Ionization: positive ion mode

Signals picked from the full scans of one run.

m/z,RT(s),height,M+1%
541.184,324,2.8e1,-
139.988,330,3.5e1,-
871.329,330,3.4e1,-
140.995,331,5.2e1,-
133.975,332,4.3e1,-
130.064,333,2.7e1,-
577.154,337,6.6e1,-
138.979,339,6.2e1,-
415.136,341,2.0e2,-
203.129,341,1.5e2,-
204.124,341,7.6e1,-
289.068,341,4.6e1,-
150.037,341,3.6e1,-
517.131,342,9.6e1,-
111.017,342,7.0e1,-
769.053,342,5.5e1,-
545.128,342,5.1e1,-
551.119,343,5.0e1,-
457.201,344,4.5e1,-
809.327,346,5.0e1,-
275.052,349,2.9e2,-
409.078,349,5.6e1,-
415.135,349,4.8e1,-
439.194,349,3.9e1,-
517.130,350,2.0e2,28
383.109,350,9.8e1,-
345.011,350,3.5e1,-
335.059,351,3.2e1,-
293.976,352,2.2e2,-
193.053,352,1.9e2,-
128.052,352,1.8e2,-
194.048,352,1.8e2,-
485.019,352,1.1e2,-
188.987,352,4.7e1,-
140.990,353,7.2e1,-
145.954,355,6.3e1,-
137.965,355,4.5e1,-
140.995,355,3.8e1,-
692.306,357,5.4e1,-
337.102,360,4.7e1,-
289.131,361,3.7e2,26
528.175,361,2.0e2,-
508.151,361,7.7e1,-
664.051,361,6.5e1,-
355.117,361,6.4e1,-
130.063,361,4.7e1,-
666.053,361,3.5e1,-
526.163,361,3.5e1,52
668.050,361,3.2e1,-
530.175,361,2.8e1,-
186.956,362,4.0e1,-
158.961,363,9.6e1,-
111.018,364,7.8e1,-
130.067,364,3.3e1,-
543.204,368,5.8e1,-
115.964,370,1.8e2,-
154.968,371,3.5e1,-
207.064,372,1.4e2,-
111.017,373,7.3e1,-
139.990,373,3.1e1,-
112.016,373,2.9e1,-
140.993,374,5.0e1,-
543.204,377,1.2e2,-
184.985,380,5.6e1,-
599.126,381,3.1e1,-
397.040,382,8.8e1,-
399.036,382,4.3e1,-
191.142,382,4.1e1,-
146.062,384,5.0e1,-
160.077,384,3.4e1,-
145.954,387,5.2e1,-
160.076,393,1.9e2,-
111.017,393,7.9e1,-
186.958,393,5.2e1,-
289.133,395,5.0e1,-
140.952,395,5.0e1,-
206.065,403,4.1e2,-
184.986,403,5.8e1,-
140.955,404,4.8e1,-
141.959,406,5.8e1,-
342.131,407,4.9e1,-
474.139,408,1.5e2,-
207.054,409,1.3e3,-
238.082,409,5.1e2,-
239.088,409,4.3e2,-
208.071,409,4.2e2,16
338.007,409,2.7e2,-
143.959,409,1.4e2,-
207.416,409,1.0e2,-
184.984,409,6.3e1,-
139.987,409,5.2e1,-
558.089,409,4.5e1,-
530.082,409,4.3e1,-
336.024,409,4.3e1,-
225.075,409,3.2e1,-
271.082,409,2.7e1,-
443.132,410,7.2e1,-
415.139,410,6.4e1,-
139.990,410,6.4e1,-
605.053,410,3.7e1,-
112.015,410,3.6e1,-
340.009,410,3.2e1,-
237.076,411,1.7e2,-
141.958,411,4.6e1,-
111.018,412,6.8e1,-
140.951,414,4.1e1,-
154.966,414,2.9e1,-
134.060,416,4.9e1,-
130.064,417,2.0e2,-
166.087,417,3.3e1,-
131.071,417,2.9e1,-
140.995,419,4.7e1,-
117.960,420,9.8e1,-
145.955,423,6.4e1,-
111.018,425,4.3e1,-
460.132,425,3.4e1,-
415.137,427,5.6e1,-
140.992,432,5.2e1,-
138.978,434,7.0e1,-
226.177,439,3.7e1,-
101.966,440,4.3e1,-
145.954,445,5.9e1,-
137.965,446,4.7e1,-
140.995,446,4.7e1,-
186.966,448,6.0e1,-
101.507,448,4.8e1,-
140.993,449,5.8e1,-
140.951,449,4.5e1,-
125.965,450,3.1e1,-
141.960,451,5.8e1,-
220.077,452,8.1e2,-
221.085,452,1.3e2,-
222.079,452,1.2e2,-
322.009,452,8.0e1,-
217.019,452,3.4e1,-
324.002,455,4.2e1,-
125.967,461,2.8e1,-
187.924,461,2.7e1,-
145.953,464,5.9e1,-
140.955,465,5.8e1,-
139.988,466,4.0e1,-
140.952,472,4.3e1,-
111.018,474,9.8e1,-
145.954,474,5.6e1,-
112.016,474,4.3e1,-
154.968,474,3.4e1,-
140.949,480,4.1e1,-
482.224,481,4.3e1,-
410.987,481,2.7e1,-
139.987,482,3.4e1,-
140.993,483,6.0e1,-
154.968,483,3.0e1,-
125.964,485,3.0e1,-
408.992,486,4.9e1,-
523.113,487,2.8e1,-
178.989,488,2.9e1,-
482.219,489,4.4e1,-
140.954,490,4.6e1,-
133.975,491,4.2e1,-
228.195,495,9.5e1,19
141.956,496,4.5e1,-
141.961,497,5.2e1,-
569.112,498,1.8e2,-
338.019,498,1.3e2,-
262.053,498,1.0e2,-
231.034,498,6.9e1,-
237.097,498,6.6e1,-
263.052,498,5.8e1,-
572.108,498,4.1e1,-
334.021,498,3.3e1,-
233.562,498,2.9e1,-
234.085,499,1.6e3,-
469.184,499,4.9e1,-
170.100,504,6.1e1,10
379.017,504,4.9e1,-
236.096,505,3.9e2,14
336.022,505,2.5e2,16
570.119,505,6.1e1,-
351.020,505,4.8e1,-
234.537,505,4.2e1,-
235.099,506,4.6e2,-
467.187,506,1.8e2,-
234.471,506,1.1e2,-
571.111,506,1.0e2,-
256.081,506,7.0e1,-
136.530,506,4.5e1,-
233.034,506,4.3e1,-
145.954,510,5.8e1,-
111.017,511,7.2e1,-
112.016,511,3.8e1,-
154.968,512,2.8e1,-
140.951,514,4.7e1,-
141.962,519,5.8e1,-
160.074,520,3.3e2,16
192.099,520,3.1e1,-
135.970,520,2.7e1,-
141.958,522,4.9e1,-
177.078,522,4.9e1,-
184.985,523,6.3e1,-
139.987,525,4.2e1,-
